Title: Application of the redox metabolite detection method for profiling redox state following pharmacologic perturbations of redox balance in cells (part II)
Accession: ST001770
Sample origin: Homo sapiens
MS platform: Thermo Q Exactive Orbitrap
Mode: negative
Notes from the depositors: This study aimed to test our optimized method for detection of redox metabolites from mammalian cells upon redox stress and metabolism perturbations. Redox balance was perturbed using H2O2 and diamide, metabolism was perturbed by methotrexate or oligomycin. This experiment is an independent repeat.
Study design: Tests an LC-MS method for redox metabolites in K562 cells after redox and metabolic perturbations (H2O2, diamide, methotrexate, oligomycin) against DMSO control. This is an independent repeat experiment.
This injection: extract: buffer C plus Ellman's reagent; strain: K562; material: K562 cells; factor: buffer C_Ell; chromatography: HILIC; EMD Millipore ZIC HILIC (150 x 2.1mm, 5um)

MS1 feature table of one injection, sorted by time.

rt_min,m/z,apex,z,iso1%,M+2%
10.08,548.092,9.3e4,-,-,-
10.08,159.030,8.4e4,-,-,-
10.08,466.003,8.1e4,-,-,-
10.08,569.128,7.6e4,-,-,-
10.08,294.050,6.7e4,-,-,-
10.08,249.150,5.7e4,-,-,-
10.10,393.095,5.6e5,-,-,-
10.10,449.071,1.1e5,-,-,-
10.12,120.981,8.3e5,-,-,-
10.12,298.070,5.1e5,1,13,-
10.12,259.023,4.1e5,-,-,-
10.12,604.132,3.7e5,1,12,-
10.12,443.048,3.6e5,1,10,6
10.12,274.105,2.6e5,1,16,-
10.12,211.026,2.5e5,-,-,-
10.12,176.936,2.3e5,-,-,-
10.12,654.085,2.2e5,1,21,-
10.12,210.018,1.6e5,-,-,-
10.12,102.970,1.2e5,-,-,-
10.12,166.015,1.2e5,-,-,-
10.12,122.025,1.1e5,-,-,-
10.12,542.108,9.2e4,-,-,-
10.12,157.087,8.4e4,-,-,-
10.12,415.077,7.8e4,-,-,-
10.12,341.110,7.4e4,-,-,-
10.12,166.044,6.6e4,-,-,-
10.12,171.067,6.4e4,-,-,-
10.14,632.103,9.9e5,1,17,3
10.14,313.045,5.5e5,1,12,-
10.14,289.995,5.3e5,1,5,-
10.14,247.976,9.7e4,-,-,-
10.14,288.006,6.0e4,-,-,-
10.16,88.040,9.6e5,-,-,-
10.16,232.011,8.4e5,1,6,-
10.16,323.029,4.8e5,1,12,-
10.16,130.062,4.3e5,-,-,-
10.16,843.143,3.3e5,1,28,-
10.16,501.031,1.3e5,-,-,-
10.16,865.124,1.3e5,-,-,-
10.16,403.054,9.6e4,-,-,-
10.16,313.129,9.0e4,-,-,-
10.16,274.057,8.7e4,-,-,-
10.16,377.034,6.7e4,-,-,-
10.16,261.038,6.7e4,-,-,-
10.16,181.045,6.1e4,-,-,-
10.16,394.099,6.0e4,-,-,-
10.16,837.155,5.8e4,-,-,-
10.16,524.165,5.5e4,-,-,-
10.16,459.012,5.5e4,-,-,-
10.19,817.115,2.1e5,-,-,-
10.19,186.953,1.6e5,-,-,-
10.19,755.080,1.5e5,-,-,-
10.19,243.099,1.3e5,-,-,-
10.19,494.048,1.2e5,1,29,-
10.19,118.005,1.2e5,-,-,-
10.19,88.988,9.3e4,-,-,-
10.19,203.068,9.3e4,-,-,-
10.19,290.088,7.7e4,-,-,-
10.19,563.070,7.4e4,-,-,-
10.19,151.521,6.1e4,-,-,-
10.19,100.040,5.9e4,-,-,-
10.19,265.986,5.9e4,-,-,-
10.19,177.041,5.5e4,-,-,-
10.19,103.040,5.4e4,-,-,-
10.21,303.036,5.7e5,2,30,-
10.23,345.024,1.0e6,1,11,-
10.23,73.030,7.6e5,-,-,-
10.23,143.108,6.5e5,-,-,-
10.23,380.027,3.1e5,1,22,-
10.23,199.170,2.4e5,-,-,-
10.23,80.965,2.3e5,-,-,-
10.23,839.100,2.1e5,1,37,-
10.23,202.072,1.9e5,-,-,-
10.23,76.970,1.6e5,-,-,-
10.23,322.045,1.5e5,-,-,-
10.23,606.035,1.3e5,-,-,-
10.23,232.946,1.3e5,-,-,-
10.23,484.075,1.3e5,-,-,-
10.23,111.020,1.1e5,-,-,-
10.23,591.064,1.0e5,-,-,-
10.23,335.017,9.0e4,-,-,-
10.23,447.942,9.0e4,-,-,-
10.23,163.062,8.8e4,-,-,-
10.23,154.015,7.5e4,-,-,-
10.23,606.010,7.3e4,-,-,-
10.23,110.991,6.3e4,-,-,-
10.23,246.968,5.8e4,-,-,-
10.23,277.145,5.6e4,-,-,-
10.23,218.031,5.5e4,-,-,-
10.25,338.989,7.4e5,1,8,-
10.25,377.014,3.2e5,1,9,-
10.25,248.957,8.1e4,-,-,-
10.25,443.036,7.0e4,-,-,-
10.25,673.056,5.6e4,-,-,-
10.26,379.029,8.1e5,-,-,-
10.26,628.059,4.7e5,1,20,7
10.26,258.039,4.5e5,1,7,-
10.26,465.066,9.0e4,1,8,-
10.26,789.145,8.6e4,-,-,-
10.26,402.010,8.5e4,-,-,-
